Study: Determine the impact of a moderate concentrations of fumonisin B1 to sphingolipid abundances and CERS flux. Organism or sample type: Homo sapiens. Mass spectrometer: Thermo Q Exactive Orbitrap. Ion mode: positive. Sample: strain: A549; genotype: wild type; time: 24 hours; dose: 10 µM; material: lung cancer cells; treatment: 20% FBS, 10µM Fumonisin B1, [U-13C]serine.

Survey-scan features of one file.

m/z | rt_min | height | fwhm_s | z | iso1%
840.558 | 10.61 | 1.8e5 | 4 | - | -
687.183 | 10.61 | 1.8e5 | 6 | - | -
826.596 | 10.61 | 1.6e5 | 8 | - | -
866.521 | 10.61 | 1.5e5 | 3 | - | -
640.588 | 10.61 | 1.3e5 | 8 | - | -
828.565 | 10.61 | 1.7e6 | 5 | 1 | 48
926.576 | 10.61 | 1.0e6 | 5 | 1 | 56
554.515 | 10.61 | 1.7e5 | 6 | - | -
699.458 | 10.61 | 1.3e5 | 3 | - | -
681.428 | 10.62 | 7.8e5 | 4 | 1 | 47
690.508 | 10.62 | 4.9e5 | 10 | 1 | 50
661.439 | 10.62 | 3.4e5 | 5 | 1 | 52
706.538 | 10.62 | 3.0e5 | 9 | 1 | 64
1735.091 | 10.62 | 2.8e5 | 5 | 1 | 108
760.266 | 10.62 | 2.6e5 | 5 | - | -
355.070 | 10.62 | 1.5e5 | 15 | - | -
872.658 | 10.63 | 6.5e5 | 7 | - | -
1730.135 | 10.63 | 2.4e5 | 3 | 1 | 78
428.353 | 10.63 | 1.7e5 | 5 | - | -
866.606 | 10.63 | 1.4e5 | 16 | - | -
626.216 | 10.63 | 1.4e5 | 4 | - | -
1768.070 | 10.63 | 1.4e5 | 2 | - | -
716.202 | 10.63 | 1.2e5 | 6 | - | -
563.504 | 10.64 | 6.7e5 | 13 | - | -
662.512 | 10.64 | 6.3e5 | 9 | - | -
923.506 | 10.64 | 6.1e5 | 5 | 1 | 53
592.321 | 10.64 | 5.7e5 | 5 | 1 | 29
1787.119 | 10.64 | 4.9e5 | 4 | 1 | 100
1792.074 | 10.64 | 4.9e5 | 4 | 1 | 97
1660.064 | 10.64 | 2.6e5 | 5 | 1 | 99
698.455 | 10.64 | 2.4e5 | 5 | - | -
1770.088 | 10.64 | 2.4e5 | 5 | 1 | 76
1815.058 | 10.64 | 1.7e5 | 2 | - | -
575.539 | 10.64 | 1.7e5 | 4 | - | -
1227.758 | 10.64 | 1.7e5 | 4 | - | -
697.526 | 10.65 | 1.5e6 | 6 | 1 | 47
775.526 | 10.65 | 1.2e6 | 6 | 1 | 46
634.481 | 10.65 | 1.1e6 | 6 | - | -
929.514 | 10.65 | 1.0e6 | 7 | 1 | 52
751.523 | 10.65 | 8.3e5 | 9 | - | -
1638.087 | 10.65 | 5.3e5 | 5 | 1 | 95
837.539 | 10.65 | 5.2e5 | 6 | 1 | 54
910.581 | 10.65 | 4.6e5 | 4 | 1 | 68
1560.085 | 10.65 | 1.9e5 | 3 | 1 | 101
1648.072 | 10.65 | 1.8e5 | 9 | - | -
829.539 | 10.65 | 1.8e5 | 8 | - | -
1637.069 | 10.65 | 1.6e5 | 3 | - | -
852.612 | 10.65 | 1.2e5 | 9 | - | -
822.580 | 10.66 | 2.1e5 | 12 | - | -
564.507 | 10.67 | 3.2e5 | 9 | - | -
732.234 | 10.67 | 2.9e5 | 4 | - | -
797.508 | 10.67 | 2.9e5 | 4 | - | -
785.544 | 10.67 | 2.3e5 | 5 | - | -
752.539 | 10.67 | 2.3e5 | 3 | - | -
748.513 | 10.67 | 2.3e5 | 8 | 1 | 72
773.505 | 10.67 | 1.9e5 | 8 | - | -
824.581 | 10.67 | 1.8e5 | 9 | - | -
748.230 | 10.67 | 1.8e5 | 3 | - | -
1226.810 | 10.68 | 3.9e5 | 4 | 1 | 66
635.484 | 10.68 | 3.6e5 | 6 | - | -
714.280 | 10.68 | 3.3e5 | 4 | - | -
772.302 | 10.68 | 2.1e5 | 4 | - | -
730.219 | 10.68 | 1.9e5 | 9 | - | -
660.490 | 10.68 | 1.6e5 | 5 | - | -
798.279 | 10.68 | 4.9e5 | 4 | 1 | 28
793.324 | 10.68 | 2.5e5 | 4 | - | -
786.507 | 10.68 | 1.7e5 | 3 | - | -
477.467 | 10.69 | 3.5e5 | 6 | - | -
868.570 | 10.69 | 2.4e5 | 4 | - | -
908.562 | 10.70 | 4.8e5 | 3 | 1 | 58
716.463 | 10.70 | 2.8e5 | 4 | - | -
724.489 | 10.70 | 2.1e5 | 8 | - | -
774.573 | 10.70 | 2.0e5 | 4 | - | -
1647.070 | 10.70 | 1.5e5 | 5 | - | -
734.213 | 10.71 | 2.6e5 | 4 | - | -
871.531 | 10.71 | 2.6e5 | 6 | - | -
716.203 | 10.71 | 2.2e5 | 4 | - | -
646.474 | 10.71 | 1.4e5 | 18 | - | -
479.483 | 10.72 | 1.5e6 | 5 | 1 | 38
496.509 | 10.72 | 8.6e5 | 5 | 1 | 38
823.298 | 10.72 | 7.0e5 | 20 | - | -
567.529 | 10.72 | 5.3e5 | 5 | - | -
866.575 | 10.72 | 4.7e5 | 6 | 1 | 44
849.549 | 10.72 | 3.0e5 | 3 | - | -
663.516 | 10.72 | 2.3e5 | 10 | - | -
501.465 | 10.72 | 2.0e5 | 5 | - | -
724.528 | 10.72 | 1.8e5 | 5 | - | -
740.549 | 10.73 | 1.0e6 | 4 | 1 | 48
589.519 | 10.73 | 8.6e5 | 12 | 1 | 45
784.513 | 10.73 | 3.9e5 | 5 | - | -
718.219 | 10.73 | 2.7e5 | 4 | - | -
1618.180 | 10.73 | 2.7e5 | 3 | - | -
675.591 | 10.73 | 2.4e5 | 5 | - | -
445.120 | 10.73 | 2.4e5 | 8 | - | -
836.636 | 10.73 | 2.2e5 | 4 | - | -
774.505 | 10.73 | 2.0e5 | 7 | - | -
734.570 | 10.73 | 1.9e5 | 6 | - | -
778.505 | 10.73 | 1.7e5 | 4 | - | -
976.284 | 10.73 | 1.6e5 | 4 | - | -
756.569 | 10.73 | 1.5e5 | 3 | - | -
756.311 | 10.73 | 1.5e5 | 7 | - | -
392.228 | 10.73 | 1.3e5 | 8 | - | -
854.648 | 10.74 | 1.1e6 | 5 | - | -
876.630 | 10.74 | 4.5e5 | 4 | - | -
893.610 | 10.74 | 4.1e5 | 5 | 1 | 67
547.509 | 10.74 | 3.6e5 | 4 | 1 | 37
788.297 | 10.74 | 2.5e5 | 6 | - | -
1733.286 | 10.74 | 2.4e5 | 3 | - | -
512.531 | 10.74 | 2.2e5 | 4 | - | -
720.198 | 10.74 | 2.0e5 | 4 | - | -
1762.176 | 10.74 | 1.8e5 | 5 | 1 | 86
935.593 | 10.74 | 1.8e5 | 4 | - | -
777.584 | 10.74 | 1.5e5 | 9 | - | -
582.582 | 10.74 | 1.2e5 | 4 | - | -
366.373 | 10.75 | 1.6e6 | 5 | 1 | 27
495.527 | 10.75 | 3.3e5 | 5 | - | -
462.146 | 10.75 | 2.5e5 | 7 | - | -
833.515 | 10.75 | 2.0e5 | 10 | - | -
388.355 | 10.75 | 1.8e5 | 3 | - | -
690.188 | 10.75 | 1.7e5 | 3 | - | -
551.540 | 10.75 | 2.5e5 | 5 | - | -
824.301 | 10.75 | 2.3e5 | 20 | - | -
840.576 | 10.75 | 2.3e5 | 14 | - | -
787.533 | 10.75 | 2.2e5 | 6 | - | -
926.668 | 10.75 | 2.0e5 | 5 | 1 | 58
828.253 | 10.75 | 2.0e5 | 15 | - | -
936.597 | 10.75 | 2.0e5 | 4 | - | -
637.520 | 10.75 | 1.7e5 | 4 | - | -
826.596 | 10.75 | 1.6e5 | 7 | - | -
531.548 | 10.75 | 1.5e5 | 4 | - | -
914.576 | 10.75 | 1.5e5 | 4 | - | -
816.516 | 10.75 | 1.3e5 | 3 | - | -
796.263 | 10.76 | 6.8e5 | 4 | 1 | 31
568.566 | 10.76 | 5.7e5 | 4 | 1 | 41
429.089 | 10.76 | 2.8e5 | 6 | - | -
792.573 | 10.76 | 2.4e5 | 13 | - | -
523.473 | 10.76 | 1.6e5 | 13 | - | -
797.531 | 10.76 | 1.4e5 | 3 | - | -
551.504 | 10.77 | 8.2e5 | 8 | 1 | 38
549.524 | 10.77 | 6.4e5 | 8 | 1 | 41
714.280 | 10.77 | 5.4e5 | 5 | 1 | 36
573.522 | 10.77 | 5.2e5 | 4 | 1 | 42
933.547 | 10.77 | 3.3e5 | 5 | 1 | 64
811.560 | 10.77 | 2.9e5 | 3 | - | -
531.514 | 10.77 | 2.7e5 | 14 | - | -
664.458 | 10.77 | 1.5e5 | 22 | - | -
643.564 | 10.77 | 1.3e5 | 6 | - | -
739.523 | 10.78 | 1.2e6 | 6 | 1 | 36
880.592 | 10.78 | 1.0e6 | 5 | 1 | 60
873.549 | 10.78 | 8.0e5 | 5 | 1 | 50
642.318 | 10.78 | 3.1e5 | 5 | - | -
605.551 | 10.78 | 2.5e5 | 12 | - | -
728.296 | 10.78 | 2.5e5 | 4 | - | -
737.502 | 10.78 | 2.2e5 | 4 | - | -
676.172 | 10.78 | 1.5e5 | 3 | - | -
841.579 | 10.78 | 1.3e5 | 3 | - | -
895.531 | 10.79 | 9.8e5 | 4 | 1 | 45
650.512 | 10.79 | 8.1e5 | 4 | 1 | 44
566.551 | 10.79 | 3.9e5 | 7 | 1 | 48
736.513 | 10.79 | 2.7e5 | 6 | - | -
736.528 | 10.79 | 2.5e5 | 7 | - | -
832.510 | 10.79 | 2.5e5 | 6 | - | -
621.582 | 10.79 | 1.8e5 | 7 | - | -
761.503 | 10.79 | 1.7e5 | 4 | - | -
739.507 | 10.80 | 9.0e5 | 5 | 1 | 40
912.597 | 10.80 | 8.9e5 | 5 | 1 | 49
623.386 | 10.80 | 5.7e5 | 4 | 1 | 37
695.444 | 10.80 | 4.0e5 | 6 | - | -
825.538 | 10.80 | 2.5e5 | 4 | - | -
857.502 | 10.80 | 2.3e5 | 3 | - | -
862.581 | 10.80 | 2.3e5 | 9 | - | -
841.555 | 10.80 | 2.2e5 | 5 | - | -
711.476 | 10.80 | 2.0e5 | 4 | - | -
731.306 | 10.80 | 1.9e5 | 4 | - | -
738.503 | 10.80 | 1.9e5 | 12 | - | -
917.514 | 10.80 | 1.5e5 | 2 | - | -
845.531 | 10.80 | 1.3e5 | 4 | - | -
835.520 | 10.81 | 7.8e5 | 5 | 1 | 42
845.554 | 10.81 | 3.0e5 | 5 | 1 | 74
682.459 | 10.81 | 2.0e5 | 4 | - | -
341.305 | 10.81 | 1.6e5 | 4 | - | -
717.405 | 10.81 | 1.6e5 | 2 | - | -
666.428 | 10.82 | 1.1e6 | 4 | 1 | 43
810.529 | 10.82 | 1.0e6 | 6 | 1 | 62
748.572 | 10.82 | 3.5e5 | 4 | - | -
858.280 | 10.82 | 3.3e5 | 4 | - | -
750.505 | 10.82 | 2.6e5 | 12 | - | -
671.384 | 10.82 | 1.8e5 | 3 | - | -
830.554 | 10.82 | 1.5e5 | 3 | - | -
709.610 | 10.82 | 1.1e6 | 5 | - | -
772.302 | 10.82 | 4.6e5 | 4 | - | -
593.339 | 10.82 | 4.6e5 | 5 | - | -
549.488 | 10.82 | 4.0e5 | 12 | - | -
644.389 | 10.82 | 3.9e5 | 7 | - | -
585.525 | 10.82 | 3.7e5 | 4 | 1 | 45
756.554 | 10.82 | 3.5e5 | 4 | - | -
771.528 | 10.82 | 3.0e5 | 5 | - | -
805.540 | 10.82 | 1.5e5 | 12 | - | -
741.528 | 10.82 | 1.4e5 | 6 | - | -
806.555 | 10.83 | 9.2e5 | 18 | 1 | 52
790.313 | 10.83 | 6.3e5 | 5 | - | -
550.492 | 10.83 | 2.4e5 | 4 | - | -
532.466 | 10.83 | 2.3e5 | 13 | - | -
750.565 | 10.83 | 2.0e5 | 7 | - | -
801.539 | 10.84 | 9.7e5 | 4 | 1 | 44
668.465 | 10.84 | 7.2e5 | 4 | 1 | 43
777.539 | 10.84 | 7.1e5 | 8 | - | -
447.347 | 10.84 | 2.5e5 | 14 | - | -
800.588 | 10.84 | 2.2e5 | 5 | - | -
1547.156 | 10.84 | 1.9e5 | 4 | - | -
798.529 | 10.84 | 1.9e5 | 4 | - | -
774.528 | 10.84 | 1.9e5 | 9 | - | -
627.362 | 10.85 | 1.3e6 | 7 | 1 | 49
883.531 | 10.85 | 7.3e5 | 4 | 1 | 53
1024.678 | 10.85 | 4.4e5 | 5 | 1 | 70
469.365 | 10.85 | 3.8e5 | 4 | 1 | 49
1696.071 | 10.85 | 2.4e5 | 3 | - | -
724.321 | 10.85 | 2.1e5 | 5 | - | -
619.566 | 10.85 | 1.8e5 | 8 | - | -
861.551 | 10.86 | 6.7e5 | 5 | 1 | 77
786.529 | 10.86 | 5.3e5 | 5 | - | -
688.528 | 10.86 | 4.5e5 | 6 | 1 | 39
881.513 | 10.86 | 4.2e5 | 6 | 1 | 57
730.528 | 10.86 | 4.1e5 | 7 | - | -
1541.063 | 10.86 | 2.6e5 | 5 | 1 | 115
1698.083 | 10.86 | 2.1e5 | 5 | - | -
875.504 | 10.86 | 1.7e5 | 5 | - | -
789.539 | 10.87 | 1.7e6 | 14 | - | -
1599.918 | 10.87 | 3.3e5 | 4 | - | -
921.547 | 10.87 | 2.8e5 | 5 | - | -
974.269 | 10.87 | 2.6e5 | 8 | - | -
664.492 | 10.87 | 2.2e5 | 8 | - | -
506.442 | 10.87 | 1.6e5 | 20 | - | -
497.382 | 10.87 | 1.5e5 | 13 | - | -
775.549 | 10.87 | 1.5e5 | 9 | - | -
1691.115 | 10.87 | 1.4e5 | 3 | 1 | 125
907.611 | 10.88 | 8.2e5 | 5 | - | -
908.614 | 10.88 | 7.8e5 | 6 | 1 | 51
1577.938 | 10.88 | 4.3e5 | 4 | 1 | 79
1594.962 | 10.88 | 4.0e5 | 4 | 1 | 71
579.590 | 10.88 | 2.8e5 | 2 | - | -
1600.073 | 10.88 | 2.4e5 | 3 | 1 | 102
730.255 | 10.88 | 2.3e5 | 4 | - | -
800.462 | 10.88 | 2.2e5 | 5 | - | -
1408.038 | 10.88 | 2.0e5 | 7 | - | -
811.519 | 10.88 | 2.0e5 | 4 | - | -
875.278 | 10.88 | 1.7e5 | 3 | - | -
1605.092 | 10.88 | 1.5e5 | 3 | - | -
640.624 | 10.88 | 1.2e5 | 4 | - | -
789.471 | 10.89 | 1.2e6 | 4 | 2 | 96
639.535 | 10.89 | 8.6e5 | 6 | 1 | 47
916.591 | 10.89 | 8.2e5 | 6 | 1 | 45
1602.081 | 10.89 | 7.8e5 | 4 | 1 | 104
960.533 | 10.89 | 5.7e5 | 5 | 2 | 79
1212.803 | 10.89 | 5.0e5 | 3 | 1 | 61
891.302 | 10.89 | 4.2e5 | 5 | - | -
899.565 | 10.89 | 3.6e5 | 5 | - | -
1624.064 | 10.89 | 3.4e5 | 3 | - | -
366.139 | 10.89 | 2.6e5 | 3 | - | -
607.566 | 10.89 | 2.4e5 | 7 | - | -
741.643 | 10.89 | 2.3e5 | 3 | - | -
788.589 | 10.89 | 1.9e5 | 3 | - | -
979.065 | 10.89 | 1.5e5 | 3 | - | -
657.235 | 10.89 | 7.9e5 | 4 | - | -
888.596 | 10.89 | 4.2e5 | 4 | 1 | 73
1600.920 | 10.89 | 4.1e5 | 5 | 1 | 50
756.291 | 10.89 | 3.9e5 | 6 | - | -
797.984 | 10.89 | 2.9e5 | 4 | 2 | 66
770.552 | 10.89 | 2.8e5 | 6 | - | -
806.492 | 10.89 | 1.9e5 | 2 | - | -
773.318 | 10.89 | 1.7e5 | 4 | - | -
788.297 | 10.90 | 7.5e5 | 5 | 1 | 28
611.540 | 10.90 | 6.0e5 | 5 | 1 | 43
809.502 | 10.90 | 5.6e5 | 5 | 1 | 31
871.570 | 10.90 | 4.4e5 | 5 | - | -
742.479 | 10.90 | 2.9e5 | 8 | 1 | 51
805.325 | 10.90 | 2.5e5 | 3 | - | -
1599.072 | 10.90 | 2.4e5 | 3 | - | -
977.560 | 10.90 | 2.2e5 | 3 | 1 | 97
1549.041 | 10.90 | 1.8e5 | 3 | - | -
1263.831 | 10.90 | 1.8e5 | 2 | 1 | 90
426.430 | 10.90 | 1.7e5 | 4 | - | -
718.529 | 10.90 | 1.6e5 | 11 | - | -
778.272 | 10.90 | 1.4e5 | 4 | - | -
660.490 | 10.90 | 1.4e5 | 5 | - | -
1530.070 | 10.91 | 1.2e6 | 6 | 1 | 85
784.510 | 10.91 | 1.2e6 | 7 | 1 | 59
661.439 | 10.91 | 1.1e6 | 5 | 1 | 50
1527.061 | 10.91 | 8.1e5 | 6 | 1 | 95
721.586 | 10.91 | 3.3e5 | 5 | 1 | 48
1552.052 | 10.91 | 3.3e5 | 5 | 1 | 73
662.476 | 10.91 | 3.1e5 | 5 | - | -
1469.054 | 10.91 | 2.9e5 | 7 | 1 | 138
480.486 | 10.91 | 2.4e5 | 5 | - | -
702.435 | 10.91 | 2.3e5 | 4 | - | -
625.596 | 10.91 | 1.9e5 | 4 | - | -
699.541 | 10.91 | 1.3e5 | 4 | - | -
692.315 | 10.92 | 4.3e5 | 4 | - | -
1627.087 | 10.92 | 3.2e5 | 10 | - | -
803.495 | 10.92 | 3.2e5 | 6 | - | -
664.457 | 10.92 | 1.9e5 | 7 | - | -
771.515 | 10.93 | 1.6e6 | 4 | 1 | 44
749.533 | 10.93 | 1.4e6 | 5 | 1 | 46
924.271 | 10.93 | 1.2e6 | 4 | 1 | 88
736.492 | 10.93 | 3.0e5 | 5 | 1 | 65
521.457 | 10.93 | 2.6e5 | 7 | - | -
1526.056 | 10.93 | 2.2e5 | 4 | - | -
1514.065 | 10.94 | 7.1e5 | 5 | 1 | 75
676.528 | 10.94 | 5.1e5 | 7 | - | -
583.509 | 10.94 | 4.4e5 | 6 | 1 | 53
1453.048 | 10.94 | 3.2e5 | 2 | - | -
793.323 | 10.94 | 2.9e5 | 4 | 1 | 46
1536.048 | 10.94 | 2.7e5 | 2 | 1 | 116
783.565 | 10.94 | 2.6e5 | 3 | - | -
565.519 | 10.94 | 2.4e5 | 7 | - | -
826.596 | 10.94 | 1.6e5 | 4 | - | -
930.607 | 10.95 | 1.7e6 | 6 | 1 | 70
711.541 | 10.95 | 8.8e5 | 4 | 1 | 41
798.279 | 10.95 | 3.5e5 | 5 | - | -
1625.086 | 10.95 | 3.4e5 | 4 | 1 | 106
736.585 | 10.95 | 2.8e5 | 4 | - | -
1511.055 | 10.95 | 2.8e5 | 4 | - | -
532.466 | 10.95 | 2.1e5 | 5 | - | -
831.557 | 10.95 | 2.0e5 | 4 | - | -
1471.061 | 10.95 | 1.9e5 | 5 | - | -
1409.043 | 10.95 | 1.9e5 | 3 | - | -
902.577 | 10.95 | 1.2e6 | 4 | - | -
1645.129 | 10.95 | 3.4e5 | 3 | 1 | 80
1567.080 | 10.95 | 2.1e5 | 5 | 1 | 108
694.635 | 10.95 | 1.7e5 | 3 | - | -
776.544 | 10.95 | 1.5e5 | 2 | - | -
852.554 | 10.96 | 1.1e6 | 5 | 1 | 52
1628.097 | 10.96 | 1.1e6 | 4 | 1 | 81
814.604 | 10.96 | 9.8e5 | 5 | 1 | 62
738.647 | 10.96 | 3.5e5 | 3 | - | -
800.520 | 10.96 | 3.1e5 | 12 | - | -
454.109 | 10.96 | 2.7e5 | 5 | - | -
1744.153 | 10.96 | 1.9e5 | 3 | - | -
425.362 | 10.96 | 1.8e5 | 8 | - | -
784.568 | 10.96 | 1.6e5 | 3 | - | -
1761.184 | 10.96 | 1.4e5 | 3 | - | -
1556.086 | 10.97 | 2.5e5 | 3 | - | -
896.616 | 10.97 | 2.4e5 | 3 | - | -
822.579 | 10.97 | 2.3e5 | 4 | - | -
667.562 | 10.97 | 2.3e5 | 6 | - | -
819.561 | 10.97 | 1.7e5 | 3 | - | -
719.570 | 10.98 | 9.1e5 | 6 | 1 | 51
692.594 | 10.98 | 7.8e5 | 5 | - | -
933.547 | 10.98 | 6.9e5 | 3 | 1 | 70
674.584 | 10.98 | 6.6e5 | 5 | - | -
495.526 | 10.98 | 4.5e5 | 5 | - | -
892.592 | 10.98 | 4.4e5 | 4 | 1 | 42
1674.082 | 10.98 | 3.2e5 | 5 | - | -
616.538 | 10.98 | 2.8e5 | 5 | - | -
619.560 | 10.98 | 2.1e5 | 3 | - | -
456.105 | 10.98 | 1.9e5 | 3 | - | -
911.567 | 10.99 | 1.4e6 | 3 | 1 | 70
1676.103 | 10.99 | 6.3e5 | 8 | - | -
752.580 | 10.99 | 4.6e5 | 5 | - | -
1591.083 | 10.99 | 3.7e5 | 9 | 1 | 90
1743.147 | 10.99 | 2.5e5 | 5 | - | -
931.529 | 10.99 | 2.3e5 | 4 | - | -
584.525 | 10.99 | 2.1e5 | 7 | - | -
1649.086 | 11.00 | 7.2e5 | 5 | 1 | 119
746.250 | 11.00 | 6.8e5 | 6 | - | -
795.549 | 11.00 | 6.6e5 | 8 | - | -
1815.148 | 11.00 | 4.9e5 | 4 | 1 | 96
728.296 | 11.00 | 4.9e5 | 4 | - | -
735.571 | 11.00 | 3.8e5 | 7 | - | -
763.560 | 11.00 | 3.1e5 | 3 | - | -
1772.102 | 11.00 | 3.1e5 | 7 | 1 | 123
594.486 | 11.00 | 2.8e5 | 5 | - | -
1767.151 | 11.01 | 9.0e5 | 5 | 1 | 128
624.593 | 11.01 | 4.9e5 | 6 | 1 | 53
864.596 | 11.01 | 4.7e5 | 5 | 1 | 72
583.325 | 11.01 | 4.2e5 | 6 | - | -
1580.159 | 11.01 | 4.2e5 | 4 | 1 | 105
760.549 | 11.01 | 2.9e5 | 2 | - | -
820.569 | 11.01 | 2.0e5 | 4 | - | -
828.554 | 11.02 | 1.7e6 | 5 | 1 | 53
1796.106 | 11.02 | 1.6e6 | 6 | 1 | 122
1692.134 | 11.02 | 9.0e5 | 4 | 1 | 74
1750.123 | 11.02 | 5.8e5 | 6 | 1 | 83
874.275 | 11.02 | 5.2e5 | 5 | - | -
2234.929 | 11.02 | 4.5e5 | 3 | 1 | 104
1791.651 | 11.02 | 4.5e5 | 3 | - | -
603.293 | 11.02 | 3.7e5 | 6 | - | -
714.505 | 11.02 | 3.3e5 | 8 | - | -
773.318 | 11.02 | 2.8e5 | 2 | - | -
1800.123 | 11.02 | 2.7e5 | 5 | - | -
609.525 | 11.02 | 2.4e5 | 4 | - | -
838.551 | 11.02 | 9.4e5 | 4 | - | -
1617.098 | 11.02 | 7.3e5 | 7 | 1 | 112
756.291 | 11.02 | 4.7e5 | 4 | - | -
2235.431 | 11.02 | 4.3e5 | 3 | 1 | 98
718.254 | 11.02 | 2.9e5 | 4 | - | -
2178.913 | 11.02 | 2.8e5 | 3 | - | -
836.595 | 11.02 | 2.4e5 | 4 | - | -
748.542 | 11.02 | 2.4e5 | 7 | - | -
1726.111 | 11.03 | 1.4e6 | 5 | 1 | 83
